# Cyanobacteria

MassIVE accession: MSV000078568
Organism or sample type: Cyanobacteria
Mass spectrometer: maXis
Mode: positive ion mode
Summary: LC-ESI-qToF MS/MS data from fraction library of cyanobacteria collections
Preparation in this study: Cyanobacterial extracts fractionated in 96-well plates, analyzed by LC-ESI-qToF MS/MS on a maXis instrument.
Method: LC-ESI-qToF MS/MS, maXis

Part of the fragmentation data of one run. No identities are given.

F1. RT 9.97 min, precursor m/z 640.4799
185.8854 | 7;
226.9551 | 9;
264.0696 | 8;
272.9062 | 9;
283.2697 | 18;
301.1684 | 8;
309.1746 | 6;
312.2862 | 7;
361.1016 | 8;
368.2444 | 8;
371.1580 | 7;
415.2144 | 9;
423.8271 | 8;
453.3722 | 7;
465.7739 | 9;
467.2310 | 9;
509.1741 | 7;
569.3433 | 9;
573.0340 | 8;
594.4648 | 11;
622.4581 | 11;
623.4372 | 6;
623.4773 | 15;
624.4741 | 6;
638.4863 | 11;
638.6804 | 7;
638.8283 | 6;
640.4741 | 100

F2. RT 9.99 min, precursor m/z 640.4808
129.9879 | 1;
144.0748 | 2;
212.8740 | 1;
226.9611 | 2;
252.2648 | 1;
320.8759 | 1;
368.1886 | 2;
368.2420 | 1;
368.2840 | 1;
373.8156 | 1;
423.3763 | 1;
483.6891 | 2;
487.6670 | 2;
498.5201 | 1;
501.2386 | 1;
511.3539 | 2;
532.9898 | 1;
573.4053 | 1;
579.8038 | 2;
591.4098 | 1;
594.4660 | 2;
599.2078 | 2;
614.5375 | 2;
622.4637 | 5;
623.4715 | 2;
630.6893 | 2;
632.0856 | 1;
640.4729 | 100

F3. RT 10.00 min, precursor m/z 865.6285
226.9536 | 9;
262.8871 | 10;
284.3055 | 9;
320.2096 | 7;
320.8710 | 8;
329.1309 | 8;
337.1070 | 9;
356.1531 | 9;
371.1731 | 8;
411.4838 | 9;
494.1353 | 11;
495.5673 | 12;
533.1966 | 11;
537.8340 | 8;
571.8290 | 8;
592.8018 | 8;
632.3107 | 8;
640.5895 | 9;
662.4499 | 39;
702.4413 | 8;
703.1536 | 9;
703.5673 | 8;
783.8796 | 9;
796.7750 | 8;
798.4307 | 8;
824.3780 | 8;
861.5587 | 8;
865.6171 | 100

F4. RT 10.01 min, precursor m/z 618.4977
93.0757 | 2;
100.0371 | 8;
107.0847 | 2;
118.0502 | 6;
226.9505 | 3;
234.2226 | 3;
237.2229 | 2;
254.2461 | 3;
265.2355 | 4;
272.2593 | 9;
273.2682 | 2;
293.2116 | 3;
294.2083 | 3;
310.2344 | 7;
311.2263 | 2;
328.2466 | 7;
346.2587 | 3;
348.2206 | 2;
372.2733 | 9;
373.2782 | 2;
384.2722 | 2;
564.4582 | 2;
582.4705 | 14;
583.4706 | 3;
600.4814 | 20;
601.4784 | 12;
616.4517 | 3;
618.4914 | 100

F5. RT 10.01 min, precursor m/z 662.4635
115.1002 | 22;
131.0039 | 19;
145.9247 | 23;
158.9664 | 21;
166.1082 | 21;
167.9703 | 19;
226.9523 | 30;
239.0256 | 18;
252.8846 | 21;
270.9827 | 18;
274.2455 | 17;
316.2203 | 100;
317.2039 | 32;
375.2038 | 27;
388.2343 | 19;
390.2292 | 47;
391.2274 | 18;
425.3561 | 19;
432.8547 | 21;
439.2084 | 17;
524.8190 | 20;
598.4332 | 28;
627.5305 | 21;
644.4442 | 29;
645.4457 | 23;
659.2690 | 19;
659.4888 | 19;
660.3904 | 33

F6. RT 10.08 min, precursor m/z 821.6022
132.9914 | 9;
158.9597 | 13;
184.0699 | 8;
216.9269 | 10;
226.9488 | 31;
252.8803 | 10;
362.9316 | 9;
374.1172 | 8;
378.0691 | 10;
378.8047 | 9;
390.3327 | 8;
405.8411 | 8;
430.9139 | 9;
455.3206 | 10;
494.5714 | 9;
504.3374 | 11;
505.1556 | 8;
527.2872 | 8;
552.5237 | 9;
564.4409 | 8;
566.8879 | 12;
591.4314 | 8;
618.1019 | 9;
663.4583 | 8;
686.9238 | 8;
742.5373 | 8;
818.6852 | 10;
821.5989 | 100

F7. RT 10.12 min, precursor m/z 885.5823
226.9511 | 6;
301.1381 | 5;
362.9293 | 5;
410.4688 | 10;
413.2682 | 40;
414.2683 | 10;
415.2678 | 6;
494.5654 | 16;
495.2996 | 100;
495.5712 | 12;
496.3028 | 26;
522.5875 | 7;
883.5591 | 4;
885.5828 | 5

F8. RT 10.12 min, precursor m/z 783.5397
158.9649 | 21;
200.1390 | 9;
212.0860 | 10;
226.9619 | 14;
242.9286 | 11;
244.9894 | 10;
276.9163 | 11;
316.2245 | 11;
374.9070 | 9;
393.2937 | 10;
413.2657 | 48;
414.2716 | 17;
415.2703 | 15;
429.3159 | 9;
442.2841 | 12;
442.8813 | 11;
454.2771 | 10;
495.2986 | 10;
512.8425 | 9;
529.2271 | 11;
564.1484 | 10;
622.5035 | 9;
668.5097 | 22;
668.5681 | 10;
694.5396 | 10;
763.4253 | 10;
781.5193 | 14;
783.5371 | 100

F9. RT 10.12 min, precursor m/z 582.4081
158.9674 | 5;
207.1275 | 5;
209.1545 | 5;
214.1574 | 7;
226.9472 | 7;
240.8950 | 4;
282.9059 | 5;
308.8820 | 4;
354.3731 | 6;
375.1653 | 4;
446.8848 | 4;
447.9041 | 4;
451.3764 | 5;
466.3343 | 5;
469.3776 | 5;
490.3317 | 5;
516.7980 | 5;
517.0333 | 5;
518.3373 | 4;
525.8583 | 6;
526.1048 | 5;
549.3480 | 5;
561.3442 | 5;
566.3958 | 7;
571.4043 | 3;
580.3800 | 9;
580.4689 | 7;
582.4019 | 100

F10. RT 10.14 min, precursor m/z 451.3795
158.9644 | 3;
159.1124 | 3;
229.0439 | 3;
261.0162 | 4;
263.8887 | 3;
270.2238 | 3;
276.1674 | 3;
281.9084 | 3;
335.2575 | 3;
342.0472 | 3;
371.1636 | 3;
381.2906 | 3;
396.2794 | 3;
399.9682 | 3;
412.0740 | 3;
413.2099 | 3;
413.2634 | 13;
414.2870 | 3;
426.3672 | 3;
448.2936 | 4;
449.2935 | 3;
451.3739 | 100

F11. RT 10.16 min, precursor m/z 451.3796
143.9410 | 2;
144.0795 | 2;
217.1575 | 2;
219.2152 | 2;
227.9514 | 2;
258.7154 | 2;
298.3083 | 2;
305.0623 | 2;
369.7403 | 2;
371.1575 | 2;
373.2115 | 2;
375.3752 | 2;
382.8340 | 2;
383.4573 | 3;
384.6936 | 2;
385.1630 | 3;
385.2481 | 2;
407.3963 | 2;
409.2944 | 2;
411.2249 | 2;
413.2654 | 3;
414.2534 | 2;
448.3497 | 1;
449.2021 | 2;
449.2784 | 2;
449.3250 | 2;
449.4775 | 2;
451.3731 | 100

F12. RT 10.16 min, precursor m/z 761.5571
109.1082 | 37;
111.1255 | 41;
123.1221 | 37;
133.0689 | 37;
148.0591 | 39;
166.0440 | 42;
184.0676 | 46;
198.0756 | 57;
202.0719 | 56;
226.9498 | 84;
228.2339 | 36;
243.1087 | 36;
243.9456 | 39;
272.2566 | 100;
279.2306 | 70;
288.2356 | 39;
289.2199 | 58;
321.0824 | 41;
342.2646 | 37;
343.2658 | 38;
352.2876 | 37;
376.0966 | 39;
376.2457 | 64;
454.2672 | 51;
629.4561 | 44;
725.5074 | 46;
743.5499 | 60;
751.6613 | 37

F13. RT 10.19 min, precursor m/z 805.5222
158.9635 | 17;
159.0070 | 10;
174.9987 | 10;
178.1140 | 9;
192.0305 | 11;
203.1790 | 12;
226.9522 | 18;
257.1594 | 13;
264.9209 | 18;
287.1989 | 9;
301.1479 | 11;
313.2859 | 9;
316.2269 | 11;
361.3704 | 13;
362.9253 | 11;
367.3151 | 10;
419.0515 | 13;
430.9155 | 9;
431.9078 | 11;
454.1609 | 9;
495.3798 | 10;
514.8707 | 10;
563.3668 | 9;
566.9075 | 12;
576.2927 | 9;
676.4731 | 9;
752.9291 | 9;
805.5143 | 100

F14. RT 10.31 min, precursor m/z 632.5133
100.0392 | 21;
107.9686 | 10;
147.1113 | 9;
158.9650 | 25;
168.0357 | 9;
178.0665 | 15;
185.1381 | 10;
197.0429 | 11;
226.9524 | 15;
236.2414 | 12;
272.2607 | 16;
273.2608 | 11;
274.1976 | 10;
278.2549 | 13;
307.2251 | 11;
324.2560 | 22;
325.2530 | 16;
343.2641 | 16;
362.9284 | 28;
372.2802 | 14;
373.2802 | 10;
378.2853 | 15;
384.2756 | 12;
430.9124 | 15;
596.4856 | 16;
614.5033 | 33;
615.5081 | 10;
632.5098 | 100

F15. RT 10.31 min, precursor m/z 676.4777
131.0116 | 7;
163.9183 | 7;
284.1425 | 7;
286.3002 | 8;
302.1929 | 8;
316.2223 | 24;
317.2054 | 19;
318.2085 | 17;
325.2018 | 9;
334.1774 | 7;
350.1674 | 7;
358.2348 | 9;
362.9265 | 15;
392.2306 | 9;
395.2950 | 8;
402.2494 | 8;
404.2355 | 12;
405.2398 | 13;
422.2495 | 8;
446.8763 | 9;
507.3234 | 7;
540.8862 | 7;
544.5543 | 8;
613.3474 | 7;
614.8367 | 8;
640.4366 | 7;
658.4611 | 12;
676.4731 | 100

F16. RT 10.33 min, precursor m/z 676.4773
158.9665 | 14;
223.9949 | 5;
226.9517 | 7;
271.0792 | 5;
274.1975 | 5;
286.3035 | 5;
303.9112 | 5;
306.8881 | 6;
316.2217 | 23;
317.2053 | 20;
318.2085 | 5;
351.1848 | 6;
357.0681 | 5;
358.2324 | 5;
359.2408 | 6;
362.9282 | 6;
386.2317 | 5;
389.2277 | 10;
404.2367 | 21;
422.2476 | 5;
446.2685 | 5;
472.9067 | 5;
478.5276 | 6;
646.4437 | 5;
658.4778 | 7;
659.4684 | 5;
674.4166 | 7;
676.4759 | 100

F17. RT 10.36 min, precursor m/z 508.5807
106.9512 | 6;
121.8803 | 6;
135.1179 | 7;
163.0400 | 7;
184.9590 | 6;
187.1414 | 5;
222.0892 | 8;
238.9093 | 6;
242.2770 | 5;
256.2986 | 5;
259.1902 | 7;
271.1178 | 7;
271.1670 | 6;
284.2998 | 13;
288.9861 | 6;
340.1180 | 6;
353.1670 | 5;
389.2948 | 6;
416.0022 | 6;
430.8088 | 6;
440.7667 | 5;
441.2808 | 6;
461.5580 | 6;
492.5628 | 7;
492.7837 | 6;
506.3229 | 6;
506.5347 | 11;
508.5807 | 100

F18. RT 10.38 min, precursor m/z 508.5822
119.0911 | 6;
122.1026 | 6;
142.9360 | 5;
147.1228 | 6;
161.0543 | 6;
219.2106 | 6;
225.7437 | 5;
256.2654 | 15;
257.2689 | 9;
258.2690 | 6;
259.1140 | 5;
272.1189 | 5;
284.2960 | 11;
306.9021 | 5;
318.7848 | 6;
319.2149 | 5;
320.1400 | 6;
368.3928 | 6;
371.1638 | 5;
373.1290 | 6;
373.3059 | 6;
401.7826 | 7;
410.4329 | 5;
440.1414 | 5;
445.3337 | 5;
492.5244 | 5;
506.5753 | 12;
508.5812 | 100

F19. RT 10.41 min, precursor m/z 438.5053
184.8891 | 7;
186.2228 | 16;
209.0851 | 6;
221.1299 | 5;
243.2916 | 6;
287.2438 | 5;
371.1654 | 15;
372.1570 | 5;
374.8454 | 6;
387.8208 | 6;
399.3280 | 8;
422.1426 | 5;
422.4002 | 5;
436.1632 | 6;
436.4834 | 7;
438.5042 | 100

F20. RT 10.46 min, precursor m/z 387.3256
146.1199 | 9;
158.9670 | 7;
169.0014 | 6;
173.1478 | 8;
174.9725 | 9;
190.0025 | 7;
252.8751 | 5;
313.2016 | 8;
322.2147 | 7;
335.2067 | 7;
344.7130 | 10;
345.2126 | 8;
353.7241 | 21;
354.7169 | 6;
355.2306 | 8;
355.7121 | 9;
384.2928 | 8;
384.7181 | 7;
385.1449 | 7;
385.2306 | 10;
385.3064 | 12;
387.3217 | 100

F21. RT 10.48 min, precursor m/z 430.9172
116.9698 | 7;
127.0665 | 6;
131.0612 | 8;
137.8519 | 6;
141.8598 | 6;
156.0398 | 8;
158.9636 | 24;
159.0723 | 6;
175.9742 | 6;
226.9511 | 100;
233.2282 | 6;
252.8713 | 9;
293.2063 | 8;
312.0650 | 7;
362.9278 | 8;
384.1795 | 7;
387.3210 | 14;
388.3308 | 15;
388.3645 | 8;
390.3374 | 6;
400.2430 | 14;
409.2446 | 6;
428.2356 | 7;
428.3063 | 6;
428.3836 | 6;
429.2228 | 7;
429.3154 | 12;
429.3696 | 9

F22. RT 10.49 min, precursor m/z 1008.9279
158.9669 | 10;
226.9510 | 21;
294.9433 | 10;
302.1746 | 11;
357.2587 | 10;
362.9193 | 14;
430.9109 | 9;
442.9333 | 9;
494.5635 | 10;
495.5661 | 9;
497.5794 | 9;
498.2766 | 9;
498.8898 | 9;
522.5920 | 100;
523.1222 | 9;
523.5936 | 28;
524.5966 | 9;
536.7971 | 11;
544.3110 | 9;
711.2307 | 8;
770.9027 | 10;
788.5179 | 8;
827.4907 | 9;
832.8060 | 9;
872.8453 | 9;
891.4044 | 8;
918.7040 | 9;
941.5668 | 10

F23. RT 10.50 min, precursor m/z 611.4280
115.1112 | 3;
165.0509 | 3;
200.9522 | 3;
226.9512 | 4;
243.1636 | 3;
243.9245 | 3;
272.7059 | 3;
286.3127 | 3;
297.0387 | 2;
308.8880 | 3;
330.7364 | 3;
336.9234 | 3;
341.1902 | 3;
368.7737 | 3;
456.8439 | 3;
470.8388 | 3;
476.1305 | 3;
479.3798 | 3;
540.8483 | 3;
543.3624 | 2;
576.4013 | 3;
577.8609 | 4;
608.9415 | 4;
609.1631 | 2;
609.3994 | 3;
609.4772 | 3;
609.6728 | 3;
611.4229 | 100

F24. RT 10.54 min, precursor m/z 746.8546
123.1161 | 10;
158.9648 | 10;
158.9940 | 13;
180.0289 | 12;
181.0878 | 14;
200.9555 | 11;
226.9530 | 25;
230.0666 | 10;
231.1969 | 12;
294.2984 | 11;
320.0755 | 10;
404.2431 | 13;
434.9085 | 10;
479.2850 | 10;
523.6014 | 10;
525.8488 | 13;
551.5279 | 13;
610.3586 | 11;
666.9177 | 11;
676.4908 | 14;
677.4962 | 24;
678.4017 | 13;
693.3563 | 24;
709.3824 | 100;
710.3854 | 27;
711.3819 | 29;
744.8374 | 16;
746.8467 | 60

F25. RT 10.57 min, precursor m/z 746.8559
148.9485 | 9;
200.9501 | 8;
203.0664 | 10;
226.9490 | 17;
244.2238 | 8;
254.2423 | 9;
342.1736 | 9;
362.9255 | 10;
380.8141 | 8;
389.3312 | 8;
446.3506 | 9;
465.3735 | 9;
494.5626 | 15;
518.3782 | 9;
522.6234 | 9;
540.9103 | 9;
659.4873 | 8;
676.4747 | 18;
679.4420 | 11;
693.3456 | 9;
709.3809 | 100;
710.3855 | 32;
711.3821 | 16;
727.5070 | 9;
744.4625 | 13;
744.5633 | 8;
744.8337 | 12;
746.8450 | 39

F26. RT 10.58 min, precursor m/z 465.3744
133.9894 | 2;
142.9384 | 2;
158.9665 | 2;
172.0371 | 2;
226.9509 | 4;
260.7534 | 3;
263.1304 | 2;
264.9153 | 3;
269.2180 | 2;
295.1493 | 2;
317.1546 | 3;
326.2864 | 2;
378.4565 | 2;
399.3130 | 2;
403.3636 | 2;
420.3902 | 2;
424.1730 | 4;
427.3636 | 2;
428.3886 | 3;
443.7601 | 2;
451.8667 | 2;
457.8341 | 2;
462.5044 | 2;
463.2674 | 3;
463.3052 | 3;
463.3491 | 3;
463.4979 | 2;
465.3703 | 100

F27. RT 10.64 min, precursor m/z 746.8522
135.0071 | 6;
158.9619 | 6;
173.0486 | 7;
200.9476 | 6;
224.1049 | 6;
226.9479 | 12;
360.2221 | 6;
394.3336 | 6;
482.7811 | 7;
495.5711 | 6;
512.8691 | 6;
537.3055 | 6;
542.9388 | 7;
609.7982 | 6;
611.9378 | 8;
659.7421 | 6;
675.4038 | 7;
676.4708 | 6;
677.4804 | 7;
678.4242 | 6;
693.3463 | 15;
694.3421 | 6;
709.3810 | 100;
710.3826 | 37;
711.3792 | 17;
744.5560 | 11;
744.8347 | 9;
746.8497 | 19

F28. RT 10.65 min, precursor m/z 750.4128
226.9512 | 13;
693.3514 | 5;
709.3783 | 100;
710.3809 | 55;
711.3780 | 50;
712.3785 | 22;
714.3823 | 5;
746.8426 | 9;
747.5815 | 5;
747.8470 | 6;
750.4030 | 5

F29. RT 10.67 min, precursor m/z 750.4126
695.3425 | 4;
709.3786 | 100;
710.3821 | 52;
711.3774 | 57;
712.3797 | 35;
746.8444 | 8;
750.4107 | 7

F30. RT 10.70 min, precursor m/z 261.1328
145.1402 | 6;
180.9430 | 6;
184.1075 | 5;
188.9754 | 5;
190.9807 | 5;
224.1314 | 5;
239.8362 | 5;
241.2715 | 4;
258.3209 | 6;
259.0319 | 4;
259.1125 | 6;
259.1549 | 5;
259.1646 | 5;
259.2865 | 10;
261.1305 | 100
